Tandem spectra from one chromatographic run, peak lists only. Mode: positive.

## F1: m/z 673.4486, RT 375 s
95.089 : 31.9 / 97.108 : 30.5 / 307.272 : 37.6 / 308.318 : 30.5 / 375.246 : 42.6 / 670.497 : 49.6 / 671.286 : 39.7 / 671.355 : 35.1 / 671.435 : 44.0 / 671.506 : 100.0

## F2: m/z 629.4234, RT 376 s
121.061 : 1.9 / 133.079 : 2.0 / 137.081 : 1.9 / 307.281 : 3.1 / 331.218 : 1.9 / 627.302 : 3.5 / 627.343 : 2.4 / 627.404 : 7.2 / 627.495 : 1.9 / 629.421 : 100.0

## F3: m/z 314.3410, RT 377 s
147.119 : 24.3 / 170.100 : 24.7 / 177.158 : 34.7 / 179.040 : 31.3 / 199.057 : 25.1 / 268.122 : 32.4 / 268.324 : 36.7 / 270.276 : 61.8 / 270.306 : 100.0 / 312.357 : 24.7

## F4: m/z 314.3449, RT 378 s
105.076 : 33.6 / 155.116 : 27.1 / 240.937 : 28.9 / 268.280 : 36.8 / 270.251 : 49.1 / 270.295 : 100.0 / 270.323 : 73.3 / 271.323 : 36.8 / 289.145 : 26.7 / 307.990 : 28.5

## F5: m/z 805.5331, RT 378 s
198.168 : 39.5 / 272.269 : 41.4 / 307.219 : 79.0 / 307.297 : 100.0 / 308.254 : 73.0 / 309.194 : 49.8 / 365.133 : 45.6 / 803.320 : 47.5 / 803.577 : 48.4 / 803.625 : 61.9

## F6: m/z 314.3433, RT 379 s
171.105 : 37.2 / 178.167 : 36.6 / 179.064 : 40.4 / 268.271 : 37.2 / 268.306 : 60.6 / 270.253 : 39.9 / 270.325 : 100.0 / 271.335 : 48.1 / 289.074 : 33.9 / 312.229 : 41.5

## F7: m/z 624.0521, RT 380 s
307.225 : 6.4 / 477.970 : 5.5 / 539.934 : 11.2 / 539.981 : 13.1 / 540.062 : 8.3 / 540.130 : 9.5 / 557.971 : 4.4 / 558.033 : 4.7 / 621.967 : 100.0 / 622.190 : 75.4

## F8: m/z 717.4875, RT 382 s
247.234 : 10.8 / 289.270 : 9.1 / 307.264 : 100.0 / 308.249 : 28.5 / 308.277 : 38.5 / 309.247 : 10.6 / 309.298 : 14.8 / 714.399 : 9.4 / 714.496 : 11.4 / 715.425 : 33.4

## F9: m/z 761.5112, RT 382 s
133.084 : 25.4 / 173.131 : 17.8 / 177.116 : 16.9 / 307.270 : 100.0 / 308.256 : 28.8 / 309.236 : 19.3 / 309.269 : 18.6 / 337.206 : 17.4 / 759.480 : 21.3 / 759.537 : 17.9

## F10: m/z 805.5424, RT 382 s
136.080 : 25.8 / 169.085 : 23.7 / 177.115 : 25.4 / 195.120 : 26.5 / 201.116 : 25.4 / 221.136 : 31.7 / 307.260 : 31.7 / 308.262 : 35.2 / 523.350 : 25.4 / 803.497 : 100.0

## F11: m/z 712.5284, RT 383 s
133.084 : 8.5 / 177.110 : 3.7 / 245.221 : 3.8 / 263.237 : 2.8 / 271.236 : 2.9 / 289.245 : 4.2 / 307.258 : 100.0 / 308.264 : 23.3 / 309.269 : 5.5 / 415.250 : 2.8

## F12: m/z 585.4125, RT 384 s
133.056 : 23.5 / 133.086 : 23.5 / 133.121 : 24.0 / 177.114 : 29.3 / 287.115 : 29.6 / 305.206 : 28.0 / 307.277 : 100.0 / 385.196 : 21.1 / 547.336 : 22.4 / 583.381 : 26.9

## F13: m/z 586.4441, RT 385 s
133.086 : 39.1 / 151.106 : 34.2 / 203.101 : 40.9 / 301.129 : 39.9 / 307.221 : 33.5 / 307.254 : 100.0 / 309.155 : 31.7 / 367.200 : 29.2 / 584.376 : 34.5 / 584.420 : 32.7

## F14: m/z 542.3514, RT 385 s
133.068 : 15.7 / 147.113 : 14.6 / 243.107 : 12.5 / 245.932 : 12.5 / 279.101 : 12.9 / 307.222 : 20.2 / 365.959 : 14.4 / 539.403 : 14.0 / 540.362 : 15.7 / 542.345 : 100.0

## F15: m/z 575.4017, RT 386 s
149.020 : 0.8 / 149.047 : 0.6 / 227.187 : 0.6 / 228.196 : 0.9 / 301.157 : 2.3 / 375.071 : 0.7 / 375.190 : 1.5 / 573.255 : 0.7 / 573.381 : 0.7 / 575.398 : 100.0

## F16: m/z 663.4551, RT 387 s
147.105 : 50.3 / 323.217 : 100.0 / 323.299 : 49.2 / 365.217 : 52.5 / 385.155 : 50.3 / 606.166 : 48.1 / 622.050 : 63.9 / 660.291 : 48.1 / 660.376 : 54.1 / 661.371 : 66.1

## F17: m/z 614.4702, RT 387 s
109.088 : 2.5 / 117.058 : 2.3 / 133.090 : 7.0 / 208.155 : 2.2 / 227.195 : 100.0 / 228.190 : 14.0 / 229.196 : 2.2 / 240.228 : 2.1 / 319.235 : 3.1 / 611.330 : 2.3

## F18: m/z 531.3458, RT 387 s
227.238 : 0.9 / 228.202 : 0.7 / 228.232 : 0.8 / 229.191 : 0.8 / 297.173 : 0.8 / 331.163 : 1.0 / 331.225 : 2.6 / 357.163 : 0.8 / 529.337 : 0.7 / 531.350 : 100.0

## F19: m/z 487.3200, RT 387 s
123.056 : 34.8 / 205.156 : 48.9 / 229.222 : 44.6 / 250.127 : 45.1 / 287.107 : 47.8 / 287.156 : 52.7 / 287.191 : 100.0 / 314.176 : 40.2 / 360.107 : 41.8 / 374.179 : 37.5

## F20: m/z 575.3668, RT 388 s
149.087 : 63.3 / 150.089 : 48.8 / 163.031 : 100.0 / 203.155 : 51.3 / 207.051 : 93.7 / 207.108 : 50.0 / 228.191 : 59.5 / 323.240 : 72.2 / 323.308 : 51.9 / 572.351 : 59.5

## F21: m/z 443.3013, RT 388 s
119.061 : 90.1 / 137.077 : 92.6 / 147.096 : 91.3 / 187.129 : 92.6 / 191.090 : 96.3 / 385.171 : 97.5 / 386.190 : 96.3 / 395.235 : 100.0 / 409.188 : 96.3 / 437.247 : 88.9

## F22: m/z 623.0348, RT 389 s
393.971 : 27.9 / 413.980 : 19.3 / 415.974 : 16.0 / 455.991 : 18.4 / 475.997 : 25.1 / 477.993 : 46.8 / 540.009 : 100.0 / 541.013 : 14.5 / 558.021 : 36.9 / 623.032 : 88.3

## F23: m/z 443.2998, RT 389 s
123.035 : 80.2 / 156.160 : 66.6 / 168.106 : 73.9 / 183.093 : 77.1 / 187.120 : 63.5 / 199.145 : 71.8 / 215.179 : 76.0 / 231.124 : 67.7 / 385.172 : 80.2 / 441.310 : 100.0

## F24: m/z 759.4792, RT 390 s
102.053 : 3.7 / 211.135 : 3.8 / 226.111 : 4.1 / 252.222 : 3.7 / 305.203 : 4.4 / 307.289 : 3.7 / 323.250 : 7.0 / 395.295 : 4.4 / 757.456 : 3.9 / 759.478 : 100.0

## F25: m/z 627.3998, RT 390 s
135.118 : 62.8 / 137.049 : 63.5 / 177.092 : 63.5 / 309.272 : 73.0 / 542.009 : 62.1 / 542.070 : 100.0 / 623.994 : 85.1 / 624.059 : 79.0 / 624.113 : 59.4 / 624.149 : 59.4

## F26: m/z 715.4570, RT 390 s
173.064 : 1.7 / 221.120 : 1.8 / 281.010 : 2.1 / 311.194 : 2.1 / 323.251 : 3.4 / 325.262 : 1.9 / 395.311 : 2.3 / 712.415 : 2.5 / 713.460 : 3.0 / 715.457 : 100.0

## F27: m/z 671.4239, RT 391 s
95.094 : 78.8 / 142.938 : 73.3 / 183.117 : 74.6 / 199.096 : 76.0 / 214.126 : 56.2 / 247.150 : 59.6 / 309.273 : 71.9 / 323.257 : 52.7 / 488.685 : 58.2 / 669.429 : 100.0

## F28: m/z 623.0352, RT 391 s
393.967 : 27.5 / 413.976 : 20.1 / 415.972 : 18.4 / 455.987 : 23.1 / 475.990 : 17.9 / 477.989 : 45.3 / 540.009 : 100.0 / 541.009 : 15.0 / 558.016 : 31.4 / 623.032 : 86.2

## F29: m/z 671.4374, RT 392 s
97.114 : 2.0 / 99.060 : 2.0 / 251.121 : 2.1 / 309.270 : 3.2 / 319.221 : 2.5 / 351.178 : 2.2 / 369.255 : 1.9 / 575.419 : 2.2 / 669.436 : 2.4 / 671.436 : 100.0

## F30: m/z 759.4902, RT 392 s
109.113 : 42.4 / 127.076 : 37.8 / 148.061 : 46.4 / 177.104 : 40.8 / 309.277 : 100.0 / 324.258 : 43.9 / 411.354 : 40.3 / 411.385 : 36.7 / 431.242 : 39.8 / 471.185 : 44.9

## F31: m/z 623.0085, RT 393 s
323.247 : 13.6 / 393.961 : 18.1 / 413.968 : 13.6 / 455.975 : 15.1 / 475.981 : 20.9 / 477.980 : 32.7 / 539.993 : 100.0 / 541.000 : 11.1 / 558.003 : 36.1 / 623.017 : 89.1

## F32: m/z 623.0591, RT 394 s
331.958 : 14.8 / 393.983 : 24.5 / 415.975 : 17.3 / 455.997 : 28.1 / 475.999 : 27.8 / 477.997 : 44.8 / 539.914 : 25.6 / 540.015 : 100.0 / 558.039 : 31.2 / 623.053 : 79.5

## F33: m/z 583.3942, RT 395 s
118.101 : 68.9 / 163.118 : 75.5 / 202.151 : 74.6 / 231.090 : 75.5 / 287.143 : 100.0 / 303.014 : 75.5 / 393.202 : 73.6 / 456.783 : 70.8 / 573.872 : 83.0 / 581.331 : 73.6

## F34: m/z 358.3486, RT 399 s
216.224 : 56.2 / 340.258 : 39.2 / 340.284 : 33.6 / 340.343 : 47.7 / 340.410 : 100.0 / 341.329 : 41.7 / 341.419 : 38.2 / 356.316 : 82.7 / 356.352 : 76.7 / 356.384 : 47.7

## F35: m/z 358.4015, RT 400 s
106.099 : 40.9 / 216.220 : 37.6 / 279.258 : 21.1 / 296.083 : 20.8 / 327.078 : 30.7 / 327.112 : 21.0 / 340.275 : 20.3 / 340.353 : 100.0 / 341.360 : 22.2 / 356.381 : 51.2

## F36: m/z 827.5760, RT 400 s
161.146 : 6.4 / 303.200 : 9.9 / 304.187 : 6.3 / 304.249 : 8.9 / 309.155 : 6.5 / 672.328 : 6.9 / 825.394 : 14.6 / 825.470 : 19.6 / 825.626 : 21.6 / 827.565 : 100.0

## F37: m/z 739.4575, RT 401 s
303.228 : 11.5 / 303.247 : 11.8 / 304.234 : 8.8 / 305.255 : 7.6 / 323.286 : 6.4 / 325.218 : 6.4 / 325.286 : 9.3 / 737.316 : 23.6 / 737.366 : 21.2 / 737.529 : 100.0

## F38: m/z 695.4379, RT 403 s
161.141 : 8.4 / 303.222 : 8.6 / 303.288 : 8.6 / 304.255 : 10.9 / 305.262 : 7.6 / 325.266 : 9.9 / 419.208 : 7.4 / 693.278 : 19.8 / 693.447 : 100.0 / 693.545 : 79.7

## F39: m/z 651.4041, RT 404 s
111.113 : 1.4 / 303.236 : 1.2 / 304.216 : 1.5 / 304.251 : 1.4 / 325.281 : 4.5 / 326.271 : 1.2 / 375.197 : 2.0 / 649.388 : 7.7 / 649.455 : 26.6 / 651.412 : 100.0

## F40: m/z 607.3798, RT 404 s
97.123 : 1.0 / 303.238 : 1.1 / 304.237 : 1.8 / 325.273 : 1.9 / 326.284 : 1.1 / 331.171 : 3.2 / 331.203 : 1.7 / 605.234 : 2.2 / 605.421 : 53.2 / 607.380 : 100.0

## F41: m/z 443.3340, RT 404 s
120.103 : 20.6 / 129.088 : 22.0 / 149.020 : 30.0 / 151.102 : 19.5 / 188.077 : 19.5 / 237.133 : 22.0 / 251.102 : 22.4 / 279.133 : 19.5 / 294.296 : 25.3 / 441.306 : 100.0

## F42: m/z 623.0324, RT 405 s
331.957 : 12.7 / 351.966 : 13.4 / 393.976 : 26.8 / 413.982 : 17.6 / 415.975 : 15.9 / 455.995 : 27.7 / 476.002 : 21.8 / 477.995 : 41.8 / 540.013 : 100.0 / 558.026 : 39.6

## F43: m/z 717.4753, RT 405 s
145.067 : 49.7 / 193.087 : 40.2 / 253.164 : 39.7 / 326.313 : 85.4 / 337.161 : 39.7 / 345.155 : 39.7 / 381.213 : 38.5 / 430.264 : 45.8 / 441.150 : 38.0 / 715.434 : 100.0

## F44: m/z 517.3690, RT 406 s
161.132 : 1.5 / 163.051 : 1.4 / 177.108 : 2.5 / 186.107 : 1.5 / 303.253 : 2.6 / 304.204 : 1.7 / 321.219 : 1.6 / 325.294 : 1.7 / 514.381 : 1.7 / 517.367 : 100.0

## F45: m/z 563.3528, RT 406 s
117.048 : 4.0 / 137.043 : 5.3 / 161.169 : 5.2 / 324.297 : 4.0 / 325.283 : 8.9 / 366.138 : 4.5 / 561.298 : 5.3 / 561.349 : 9.8 / 561.406 : 100.0 / 561.507 : 6.0

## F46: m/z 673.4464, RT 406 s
129.069 : 52.4 / 133.105 : 100.0 / 200.118 : 46.4 / 213.128 : 50.6 / 227.166 : 49.4 / 310.314 : 48.8 / 325.284 : 49.4 / 358.833 : 47.0 / 459.280 : 48.2 / 671.499 : 53.0

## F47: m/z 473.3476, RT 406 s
109.102 : 0.6 / 119.082 : 1.5 / 175.120 : 0.7 / 187.065 : 0.6 / 213.085 : 0.7 / 257.267 : 0.6 / 323.249 : 0.6 / 325.288 : 0.9 / 471.265 : 0.8 / 473.346 : 100.0

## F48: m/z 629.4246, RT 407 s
112.076 : 2.7 / 286.280 : 2.3 / 303.233 : 2.6 / 304.208 : 2.4 / 319.209 : 2.3 / 321.212 : 2.8 / 326.289 : 2.5 / 331.692 : 2.7 / 627.439 : 2.5 / 629.423 : 100.0

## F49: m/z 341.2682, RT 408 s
105.075 : 96.6 / 107.072 : 82.0 / 107.095 : 100.0 / 119.078 : 55.0 / 128.048 : 82.0 / 131.067 : 56.2 / 185.059 : 65.2 / 280.292 : 62.9 / 326.209 : 70.8 / 339.392 : 57.3

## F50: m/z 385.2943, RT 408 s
156.043 : 4.7 / 159.981 : 3.6 / 169.102 : 4.2 / 172.990 : 4.5 / 187.162 : 4.1 / 208.075 : 4.5 / 323.267 : 3.8 / 339.080 : 3.9 / 343.225 : 5.2 / 385.294 : 100.0

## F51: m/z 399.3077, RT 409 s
95.096 : 15.5 / 102.052 : 26.2 / 109.110 : 19.5 / 130.046 : 39.6 / 130.063 : 57.3 / 148.072 : 100.0 / 176.037 : 14.9 / 341.269 : 14.5 / 343.166 : 20.8 / 397.321 : 35.4

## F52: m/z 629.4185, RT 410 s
95.080 : 84.1 / 123.062 : 84.1 / 179.183 : 84.1 / 211.154 : 64.5 / 255.138 : 65.4 / 309.282 : 74.8 / 321.247 : 65.4 / 329.185 : 62.6 / 563.316 : 72.9 / 627.414 : 100.0

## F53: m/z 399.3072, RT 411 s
97.102 : 4.1 / 102.051 : 4.1 / 109.102 : 4.7 / 117.000 : 4.6 / 149.085 : 4.3 / 156.160 : 4.3 / 238.286 : 6.1 / 333.976 : 4.5 / 379.104 : 4.1 / 399.305 : 100.0

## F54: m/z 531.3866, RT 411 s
132.106 : 1.8 / 211.170 : 1.5 / 219.065 : 1.8 / 221.137 : 2.1 / 231.090 : 1.6 / 291.188 : 1.8 / 296.320 : 1.5 / 529.359 : 3.9 / 529.391 : 5.1 / 531.380 : 100.0

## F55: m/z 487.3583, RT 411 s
158.082 : 33.2 / 177.006 : 31.7 / 230.184 : 33.2 / 296.278 : 33.7 / 296.322 : 34.7 / 311.250 : 35.6 / 485.158 : 34.2 / 485.274 : 37.6 / 485.350 : 100.0 / 485.461 : 62.9

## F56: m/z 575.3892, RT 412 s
107.080 : 1.9 / 142.065 : 1.8 / 171.079 : 1.8 / 269.127 : 1.8 / 293.116 : 2.1 / 343.229 : 2.0 / 573.331 : 2.8 / 573.397 : 3.5 / 573.439 : 2.9 / 575.393 : 100.0

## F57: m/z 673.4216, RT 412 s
167.165 : 6.1 / 255.170 : 5.2 / 285.187 : 5.1 / 309.247 : 7.4 / 323.143 : 4.9 / 345.223 : 7.0 / 375.088 : 5.1 / 593.284 : 5.7 / 659.351 : 6.9 / 673.413 : 100.0

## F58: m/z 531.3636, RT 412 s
118.084 : 18.1 / 149.113 : 19.1 / 199.206 : 24.6 / 219.028 : 19.9 / 231.063 : 18.1 / 289.145 : 18.3 / 296.306 : 18.1 / 529.367 : 69.0 / 529.427 : 100.0 / 529.479 : 19.4

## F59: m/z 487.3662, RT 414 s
165.132 : 19.3 / 219.108 : 22.0 / 235.081 : 22.7 / 237.003 : 20.3 / 255.139 : 23.7 / 338.219 : 19.3 / 347.697 : 19.3 / 375.174 : 19.3 / 411.266 : 19.7 / 485.352 : 100.0

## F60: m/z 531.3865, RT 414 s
95.078 : 28.5 / 144.048 : 20.4 / 156.994 : 20.6 / 197.138 : 21.1 / 288.964 : 20.9 / 515.355 : 19.1 / 529.159 : 30.0 / 529.263 : 25.7 / 529.331 : 62.9 / 529.400 : 100.0

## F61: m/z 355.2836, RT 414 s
100.080 : 66.3 / 147.060 : 66.3 / 148.094 : 75.6 / 151.120 : 94.2 / 162.106 : 94.2 / 264.293 : 77.9 / 286.062 : 68.6 / 311.202 : 74.5 / 327.097 : 100.0 / 338.253 : 91.9

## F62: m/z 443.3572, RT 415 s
97.070 : 18.5 / 109.097 : 18.5 / 161.102 : 16.8 / 174.134 : 20.0 / 211.137 : 16.8 / 268.177 : 18.0 / 387.240 : 17.3 / 441.250 : 23.0 / 441.345 : 90.8 / 441.380 : 100.0

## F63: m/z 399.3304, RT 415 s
109.095 : 48.8 / 159.040 : 48.2 / 167.112 : 53.7 / 287.050 : 53.1 / 311.305 : 46.9 / 344.259 : 50.0 / 356.270 : 45.1 / 385.187 : 50.0 / 397.302 : 100.0 / 397.340 : 54.9

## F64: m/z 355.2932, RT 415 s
99.016 : 55.5 / 111.108 : 67.2 / 117.066 : 49.6 / 146.076 : 51.3 / 175.129 : 60.5 / 207.248 : 49.6 / 211.061 : 53.8 / 301.062 : 52.1 / 338.352 : 100.0 / 353.142 : 52.1

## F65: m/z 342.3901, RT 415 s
105.046 : 0.9 / 111.094 : 1.3 / 167.040 : 1.3 / 176.042 : 1.5 / 242.956 : 1.1 / 247.101 : 1.1 / 298.301 : 1.4 / 298.352 : 1.1 / 299.334 : 1.6 / 342.386 : 100.0

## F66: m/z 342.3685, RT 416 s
116.969 : 28.3 / 144.119 : 26.8 / 202.128 : 36.2 / 216.111 : 26.0 / 254.313 : 24.0 / 296.354 : 37.4 / 298.328 : 100.0 / 298.371 : 33.9 / 299.301 : 31.5 / 339.267 : 52.4

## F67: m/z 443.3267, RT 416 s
147.131 : 2.2 / 149.088 : 1.8 / 155.079 : 2.5 / 231.027 : 1.7 / 245.216 : 1.9 / 255.221 : 3.4 / 292.247 : 1.8 / 441.305 : 2.3 / 441.347 : 6.4 / 443.329 : 100.0

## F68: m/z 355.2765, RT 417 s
107.049 : 7.7 / 125.135 : 9.0 / 139.007 : 8.7 / 148.094 : 8.6 / 184.981 : 6.6 / 200.248 : 7.0 / 229.046 : 6.1 / 327.089 : 7.8 / 337.162 : 6.1 / 355.273 : 100.0

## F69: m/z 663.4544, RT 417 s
137.071 : 3.6 / 243.105 : 5.2 / 529.282 : 3.7 / 549.289 : 3.6 / 571.344 : 4.2 / 621.990 : 5.9 / 622.053 : 4.3 / 622.100 : 3.6 / 661.346 : 3.5 / 663.458 : 100.0

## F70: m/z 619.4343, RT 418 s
456.005 : 23.2 / 475.974 : 33.3 / 477.953 : 43.5 / 477.997 : 37.9 / 478.049 : 41.5 / 539.993 : 100.0 / 558.002 : 31.3 / 558.023 : 35.5 / 558.071 : 27.3 / 619.436 : 87.7

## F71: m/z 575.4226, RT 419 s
147.138 : 55.0 / 199.145 : 38.9 / 208.059 : 39.3 / 243.181 : 35.8 / 350.119 : 37.1 / 413.334 : 37.1 / 416.286 : 36.7 / 573.333 : 54.2 / 573.466 : 88.7 / 573.524 : 100.0

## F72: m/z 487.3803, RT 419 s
107.080 : 1.9 / 147.116 : 2.2 / 162.147 : 1.7 / 183.200 : 1.8 / 197.102 : 1.6 / 264.127 : 1.6 / 311.319 : 1.9 / 485.392 : 3.7 / 485.445 : 2.8 / 487.381 : 100.0

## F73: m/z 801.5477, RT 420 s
111.081 : 45.5 / 113.107 : 33.8 / 179.085 : 40.7 / 215.137 : 56.9 / 255.225 : 85.0 / 321.300 : 49.2 / 322.259 : 59.8 / 799.429 : 34.6 / 799.512 : 100.0 / 799.709 : 56.1

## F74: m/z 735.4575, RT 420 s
255.233 : 47.6 / 255.260 : 59.7 / 256.232 : 44.1 / 256.275 : 32.0 / 321.228 : 87.1 / 321.259 : 100.0 / 321.301 : 53.6 / 322.244 : 57.4 / 733.464 : 35.3 / 733.527 : 35.3

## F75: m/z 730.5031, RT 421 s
96.048 : 5.3 / 133.091 : 12.8 / 211.120 : 7.0 / 255.147 : 9.6 / 255.219 : 49.6 / 255.255 : 100.0 / 256.196 : 8.3 / 256.223 : 8.4 / 256.255 : 19.0 / 573.367 : 5.5

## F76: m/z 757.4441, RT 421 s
133.107 : 61.7 / 174.126 : 37.3 / 215.103 : 53.1 / 255.238 : 100.0 / 308.097 : 45.9 / 322.244 : 53.1 / 393.190 : 54.1 / 462.302 : 38.8 / 598.480 : 37.8 / 755.493 : 55.5

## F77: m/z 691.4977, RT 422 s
133.096 : 32.6 / 255.209 : 26.2 / 255.234 : 33.9 / 256.257 : 44.6 / 303.281 : 37.0 / 321.203 : 70.2 / 321.239 : 81.9 / 321.284 : 100.0 / 322.300 : 26.6 / 463.252 : 26.0

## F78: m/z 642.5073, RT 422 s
133.095 : 3.9 / 177.120 : 2.2 / 253.159 : 2.2 / 255.184 : 42.7 / 255.253 : 100.0 / 256.192 : 11.5 / 256.246 : 13.7 / 257.234 : 1.8 / 299.294 : 2.2 / 321.305 : 2.2

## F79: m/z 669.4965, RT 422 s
185.057 : 10.3 / 255.157 : 16.0 / 255.212 : 33.1 / 255.244 : 100.0 / 256.248 : 12.0 / 273.176 : 12.5 / 325.293 : 12.5 / 375.215 : 11.3 / 622.062 : 33.5 / 667.464 : 18.0

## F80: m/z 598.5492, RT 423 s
133.070 : 5.0 / 133.114 : 3.6 / 189.177 : 3.3 / 255.226 : 100.0 / 255.272 : 91.7 / 256.238 : 21.4 / 256.278 : 22.5 / 257.201 : 3.1 / 257.242 : 4.2 / 303.218 : 3.2

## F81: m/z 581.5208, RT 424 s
121.024 : 3.3 / 133.107 : 2.9 / 255.150 : 4.7 / 255.239 : 100.0 / 256.245 : 19.7 / 257.234 : 3.6 / 397.334 : 3.2 / 398.331 : 3.5 / 398.364 : 6.5 / 399.404 : 4.3

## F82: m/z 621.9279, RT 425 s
331.973 : 15.7 / 393.988 : 27.7 / 413.994 : 16.5 / 415.993 : 16.2 / 456.005 : 19.5 / 476.008 : 28.4 / 478.012 : 42.2 / 539.863 : 17.3 / 540.029 : 100.0 / 558.027 : 35.8

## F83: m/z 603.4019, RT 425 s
152.067 : 36.7 / 165.132 : 42.8 / 179.135 : 40.4 / 193.126 : 37.2 / 195.134 : 35.8 / 297.073 : 35.3 / 321.257 : 100.0 / 427.168 : 35.8 / 552.503 : 36.3 / 601.452 : 98.6

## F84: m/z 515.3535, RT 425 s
287.150 : 100.0 / 321.254 : 50.5

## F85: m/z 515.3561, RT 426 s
97.071 : 53.5 / 115.142 : 44.6 / 128.065 : 53.5 / 147.123 : 45.9 / 256.221 : 47.8 / 287.153 : 100.0 / 303.245 : 46.5 / 307.152 : 45.9 / 363.209 : 67.5 / 513.394 : 61.1

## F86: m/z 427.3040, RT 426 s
105.081 : 0.5 / 135.133 : 0.6 / 199.118 : 0.7 / 333.168 : 0.5 / 427.306 : 100.0

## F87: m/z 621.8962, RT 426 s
331.950 : 21.0 / 393.972 : 27.3 / 413.977 : 18.8 / 415.975 : 21.8 / 456.019 : 20.6 / 475.993 : 25.3 / 477.986 : 49.9 / 540.012 : 100.0 / 541.007 : 16.7 / 558.020 : 32.6

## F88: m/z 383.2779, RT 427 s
135.090 : 3.4 / 140.064 : 3.8 / 167.087 : 4.2 / 184.157 : 4.7 / 203.073 : 3.8 / 203.998 : 3.6 / 225.046 : 3.8 / 277.256 : 6.6 / 381.328 : 3.7 / 383.277 : 100.0

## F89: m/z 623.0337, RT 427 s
351.952 : 9.6 / 393.964 : 19.7 / 413.968 : 18.2 / 415.964 : 13.7 / 455.980 : 21.8 / 475.986 : 25.1 / 477.983 : 35.4 / 539.996 : 100.0 / 540.999 : 12.1 / 558.008 : 31.8

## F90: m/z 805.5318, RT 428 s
119.051 : 89.0 / 133.103 : 85.0 / 221.159 : 87.9 / 258.069 : 84.0 / 281.263 : 77.0 / 281.290 : 93.0 / 282.245 : 95.0 / 306.240 : 89.0 / 321.277 : 100.0 / 490.271 : 78.9

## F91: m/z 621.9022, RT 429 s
393.975 : 18.8 / 413.976 : 10.5 / 415.972 : 13.4 / 455.985 : 18.6 / 457.991 : 11.3 / 475.999 : 22.1 / 477.988 : 38.8 / 540.005 : 100.0 / 558.017 : 25.5 / 621.908 : 62.5

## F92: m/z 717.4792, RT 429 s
177.109 : 0.6 / 281.250 : 3.2 / 282.249 : 2.2 / 283.248 : 0.7 / 283.269 : 0.9 / 305.255 : 1.0 / 323.259 : 0.9 / 463.243 : 1.2 / 715.469 : 1.2 / 717.472 : 100.0

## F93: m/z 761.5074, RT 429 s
97.063 : 2.3 / 136.069 : 2.2 / 247.096 : 1.8 / 265.219 : 2.1 / 281.255 : 2.0 / 282.252 : 6.8 / 283.258 : 2.9 / 341.187 : 2.1 / 759.480 : 2.7 / 761.497 : 100.0

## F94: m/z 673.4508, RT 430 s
137.094 : 20.0 / 275.187 : 21.1 / 281.200 : 64.0 / 281.259 : 38.6 / 282.213 : 35.1 / 282.253 : 100.0 / 283.190 : 20.8 / 283.271 : 37.3 / 305.243 : 25.7 / 419.244 : 40.8

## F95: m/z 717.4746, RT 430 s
117.093 : 1.5 / 156.091 : 1.6 / 223.101 : 1.6 / 244.939 : 1.4 / 281.248 : 4.1 / 282.254 : 5.0 / 324.264 : 1.6 / 463.803 : 1.5 / 715.470 : 1.6 / 717.475 : 100.0

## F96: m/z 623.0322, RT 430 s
281.248 : 100.0 / 393.975 : 26.7 / 415.976 : 17.3 / 455.985 : 22.5 / 475.996 : 27.0 / 477.993 : 44.3 / 539.944 : 28.7 / 540.011 : 99.4 / 558.022 : 42.9 / 623.037 : 93.9

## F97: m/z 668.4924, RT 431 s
133.087 : 7.8 / 134.094 : 2.3 / 263.229 : 2.4 / 281.188 : 15.4 / 281.248 : 100.0 / 282.190 : 5.4 / 282.249 : 16.6 / 282.271 : 11.1 / 622.031 : 4.4 / 622.068 : 5.0

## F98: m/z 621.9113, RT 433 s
281.233 : 28.6 / 394.002 : 15.5 / 477.966 : 29.0 / 478.035 : 17.9 / 539.879 : 20.0 / 539.912 : 20.6 / 539.985 : 100.0 / 540.071 : 48.3 / 557.997 : 28.9 / 558.087 : 17.9

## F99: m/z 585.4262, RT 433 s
95.088 : 1.4 / 217.095 : 1.5 / 277.030 : 1.2 / 277.239 : 1.3 / 283.267 : 1.4 / 301.062 : 1.3 / 331.201 : 2.9 / 409.375 : 1.8 / 459.195 : 1.5 / 585.426 : 100.0

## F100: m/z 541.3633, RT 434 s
111.144 : 100.0 / 131.118 : 58.3 / 172.049 : 75.6 / 179.093 : 62.6 / 188.985 : 74.8 / 231.098 : 66.1 / 231.136 : 79.1 / 234.214 : 62.6 / 295.195 : 59.1 / 323.337 : 59.1

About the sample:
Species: Actinomycetes
Study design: Actinomycete strains were extracted with different solvents and profiled by LC-MS/MS to mine peptides and other novel compounds. The design compares extracts of several strains and extraction fractions.
Project: T ISH SEVEN STRAIN MODELLING
Accession: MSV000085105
